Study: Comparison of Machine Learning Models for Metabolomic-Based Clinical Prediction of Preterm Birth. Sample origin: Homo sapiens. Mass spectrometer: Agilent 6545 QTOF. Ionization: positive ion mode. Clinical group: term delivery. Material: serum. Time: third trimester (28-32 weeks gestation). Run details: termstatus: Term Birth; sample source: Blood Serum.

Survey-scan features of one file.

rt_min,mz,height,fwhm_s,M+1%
11.39,555.359,3.5e3,13,-
11.42,707.489,1.2e3,10,-
11.42,271.166,8.1e2,4,-
11.43,361.176,1.4e3,4,23
11.44,649.447,6.9e2,6,-
11.45,201.975,1.2e3,93,-
11.45,336.288,6.6e2,4,-
11.45,534.349,6.0e2,15,-
11.46,605.421,9.5e2,6,-
11.46,479.260,8.9e2,4,-
11.46,524.369,5.0e2,9,-
11.47,625.928,7.3e2,14,-
11.47,628.406,1.6e3,14,-
11.47,327.228,1.4e3,4,24
11.47,561.395,1.0e3,6,-
11.47,723.427,9.4e2,4,43
11.49,530.868,1.3e3,12,20
11.50,533.346,2.9e3,13,60
11.50,531.370,7.8e2,13,33
11.50,853.584,7.2e2,10,45
11.51,325.213,9.2e2,6,-
11.51,628.908,1.1e3,14,-
11.51,353.172,6.0e2,3,-
11.52,517.369,9.9e2,6,-
11.52,315.228,9.7e2,9,-
11.53,438.788,7.8e2,12,-
11.53,435.808,5.3e2,13,-
11.55,233.189,7.5e2,3,-
11.56,438.286,1.7e3,13,-
11.56,473.343,9.2e2,6,27
11.60,429.317,9.1e2,6,-
11.61,513.505,6.0e2,7,-
11.61,663.462,5.4e2,10,-
11.62,511.333,2.6e3,12,20
11.63,508.856,1.0e3,13,61
11.63,512.502,1.6e3,7,-
11.64,604.417,5.4e2,15,-
11.65,606.393,1.6e3,14,66
11.66,331.223,8.9e2,5,-
11.66,603.915,7.6e2,13,-
11.67,511.835,1.3e3,12,-
11.67,146.980,3.4e3,93,-
11.69,118.122,8.5e2,168,-
11.70,416.273,8.1e2,10,-
11.70,228.232,5.3e2,4,-
11.70,311.218,7.0e2,4,-
11.71,809.557,5.9e2,11,-
11.74,493.275,9.4e2,4,-
11.75,584.380,1.6e3,13,61
11.76,679.440,6.1e2,13,-
11.76,429.317,5.1e2,4,-
11.77,487.342,5.3e2,16,-
11.77,315.228,3.5e3,4,18
11.77,297.239,1.7e3,4,19
11.77,341.265,1.2e3,5,-
11.78,581.903,6.8e2,13,67
11.78,385.291,7.0e2,5,-
11.79,199.169,2.4e3,3,13
11.79,111.116,1.9e3,4,-
11.79,595.415,5.0e2,2,-
11.80,332.278,1.5e3,6,-
11.80,371.172,5.2e2,4,-
11.81,489.320,1.5e3,12,61
11.82,486.842,6.4e2,12,-
11.84,313.233,1.3e3,4,-
11.84,359.149,6.5e2,3,-
11.85,336.309,6.6e2,4,-
11.87,562.367,1.2e3,14,-
11.90,559.889,5.9e2,12,-
11.92,562.869,7.7e2,11,47
11.93,337.146,5.3e2,3,-
11.93,335.150,1.3e3,4,-
11.93,496.361,5.4e2,3,-
11.94,657.427,6.2e2,14,-
11.94,466.533,1.2e3,7,-
11.95,473.285,1.7e3,4,27
11.95,467.306,9.5e2,10,52
11.99,635.414,6.7e2,13,53
11.99,355.280,1.2e3,8,-
12.00,464.829,5.1e2,8,-
12.01,311.254,2.0e3,8,22
12.01,374.301,9.3e2,6,-
12.02,540.533,2.7e3,6,30
12.03,619.437,6.7e2,7,-
12.04,489.353,1.4e3,7,35
12.04,509.379,6.8e2,3,-
12.04,370.186,5.7e2,4,-
12.04,491.368,5.6e2,4,-
12.05,459.267,3.0e3,2,-
12.05,432.331,5.5e2,2,-
12.05,533.379,5.2e2,4,-
12.05,226.950,8.4e2,6,-
12.05,326.161,6.5e2,4,-
12.05,415.303,5.6e2,3,-
12.05,90.976,5.5e2,3,-
12.06,140.068,7.7e2,5,-
12.06,537.339,5.6e2,4,-
12.07,575.410,8.7e2,7,31
12.07,485.111,1.3e3,3,36
12.08,508.187,6.6e2,3,-
12.09,540.354,9.2e2,15,56
12.09,507.291,1.0e3,5,33
12.09,531.383,1.0e3,6,31
12.09,530.367,7.6e2,4,-
12.11,105.953,8.5e2,90,-
12.12,487.358,8.9e2,6,33
12.14,103.955,2.0e3,91,-
12.15,443.332,8.9e2,7,-
12.16,445.294,5.0e2,8,-
12.16,613.401,5.4e2,9,-
12.20,399.306,5.1e2,8,-
12.21,329.246,2.0e3,3,19
12.21,441.200,6.0e2,4,-
12.21,373.210,1.4e3,3,-
12.21,460.267,1.3e3,19,-
12.23,333.275,5.4e2,5,-
12.23,412.319,5.3e2,174,-
12.24,518.341,7.8e2,10,-
12.26,352.177,1.7e3,4,21
12.26,92.504,5.2e2,14,-
12.27,311.149,8.7e2,4,-
12.30,123.091,1.3e3,243,-
12.30,520.580,6.8e2,11,39
12.31,357.238,1.1e3,4,-
12.31,124.087,1.2e3,102,-
12.32,490.351,1.6e3,5,-
12.32,591.388,5.0e2,13,-
12.35,491.356,5.8e2,4,-
12.35,378.298,5.5e2,4,-
12.36,809.499,5.5e2,3,-
12.37,305.246,2.3e3,3,21
12.37,417.197,5.5e2,4,-
12.37,349.210,1.2e3,3,27
12.37,429.153,9.8e2,4,-
12.37,365.159,6.8e2,4,-
12.37,508.579,6.7e2,9,-
12.41,100.956,1.1e3,17,-
12.42,145.954,1.2e3,15,-
12.42,140.995,1.0e3,14,-
12.42,576.330,6.7e2,4,40
12.42,381.202,6.3e2,6,-
12.43,186.980,2.1e3,15,-
12.43,357.238,1.3e3,4,-
12.43,380.314,5.4e2,5,-
12.43,101.964,5.0e2,20,-
12.44,126.967,8.1e2,16,-
12.44,111.020,6.4e2,103,-
12.44,85.941,6.1e2,17,-
12.45,143.959,2.9e3,16,-
12.45,99.968,1.4e3,15,-
12.45,139.988,1.1e3,14,-
12.45,637.303,7.1e2,4,-
12.45,98.961,2.9e3,18,-
12.46,114.956,6.8e2,17,-
12.48,548.392,1.4e3,2,31
12.48,525.316,2.0e3,3,29
12.48,568.564,7.5e2,10,46
12.48,407.149,5.8e2,6,-
12.48,451.300,5.7e2,3,-
12.49,727.273,2.1e3,3,28
12.49,405.153,1.4e3,6,-
12.49,341.159,8.0e2,6,-
12.50,463.337,1.6e3,5,26
12.50,140.068,1.4e3,4,-
12.50,559.394,9.3e2,4,-
12.50,489.352,1.2e3,6,28
12.50,513.353,9.9e2,3,32
12.50,485.320,9.0e2,3,-
12.50,90.976,8.4e2,3,-
12.50,281.247,6.8e2,5,-
12.50,461.321,6.7e2,3,-
12.50,511.334,6.2e2,5,-
12.51,535.395,3.6e3,3,27
12.51,557.377,1.4e3,3,42
12.52,531.361,9.8e2,3,-
12.52,509.379,2.6e3,3,28
12.52,303.153,9.7e2,6,-
12.53,640.343,8.4e2,3,44
12.55,381.203,1.1e3,4,-
12.56,487.337,9.2e2,7,-
12.58,85.941,5.4e2,18,-
12.58,477.353,5.0e2,7,-
12.59,100.956,9.4e2,13,-
12.60,101.964,5.2e2,15,-
12.61,243.884,1.2e3,11,-
12.61,548.611,5.6e2,13,-
12.64,535.395,1.7e3,4,31
12.64,114.956,5.8e2,17,-
12.68,284.910,8.1e2,11,-
12.68,536.611,5.8e2,14,45
12.74,502.351,6.4e2,3,-
12.75,363.181,2.9e3,3,20
12.76,574.408,7.9e2,3,35
12.78,558.398,8.9e2,3,34
12.78,535.322,6.0e2,3,-
12.85,502.387,1.1e3,4,43
12.91,469.387,1.6e3,4,33
12.91,514.444,1.2e3,6,37
12.92,521.418,8.5e2,7,39
12.95,582.205,7.9e2,2,38
